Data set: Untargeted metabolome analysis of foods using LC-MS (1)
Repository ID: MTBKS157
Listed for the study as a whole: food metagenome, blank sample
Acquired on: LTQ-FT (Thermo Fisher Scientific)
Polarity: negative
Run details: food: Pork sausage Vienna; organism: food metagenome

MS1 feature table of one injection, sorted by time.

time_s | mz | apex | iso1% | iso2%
710 | 217.030 | 4.2e4 | - | -
710 | 483.075 | 4.0e4 | - | -
712 | 601.139 | 3.4e5 | 20 | -
712 | 1042.361 | 9.7e4 | 48 | -
712 | 839.170 | 9.3e4 | - | -
712 | 748.650 | 8.7e4 | - | -
712 | 700.243 | 7.9e4 | - | -
712 | 377.078 | 6.8e4 | - | -
712 | 966.133 | 5.2e4 | - | -
712 | 649.267 | 5.1e4 | - | -
712 | 889.240 | 4.8e4 | - | -
712 | 1104.362 | 4.2e4 | - | -
712 | 1230.355 | 4.0e4 | - | -
712 | 479.853 | 4.0e4 | - | -
713 | 881.254 | 9.5e5 | 32 | 25
713 | 880.307 | 3.4e5 | 35 | 27
713 | 943.255 | 2.9e5 | 41 | 13
713 | 538.191 | 2.0e5 | 21 | 32
713 | 942.307 | 1.7e5 | 30 | -
713 | 964.837 | 1.4e5 | - | -
713 | 215.033 | 1.3e5 | - | -
713 | 750.211 | 1.2e5 | - | -
713 | 959.688 | 9.6e4 | - | -
713 | 560.325 | 8.6e4 | - | -
713 | 1074.330 | 6.7e4 | 40 | -
713 | 1145.304 | 6.5e4 | - | -
713 | 1222.426 | 6.4e4 | - | -
713 | 600.191 | 5.9e4 | - | -
713 | 938.265 | 5.7e4 | - | -
713 | 518.840 | 5.4e4 | - | -
713 | 559.453 | 5.1e4 | - | -
713 | 1105.307 | 5.0e4 | 60 | -
715 | 781.201 | 1.5e6 | 22 | 5
715 | 439.086 | 8.8e5 | 12 | -
715 | 777.160 | 3.9e5 | 29 | 68
715 | 1123.320 | 2.1e5 | 42 | -
715 | 962.256 | 1.3e5 | - | -
715 | 1223.374 | 1.1e5 | 46 | 38
715 | 387.114 | 9.6e4 | - | -
715 | 673.226 | 8.9e4 | - | -
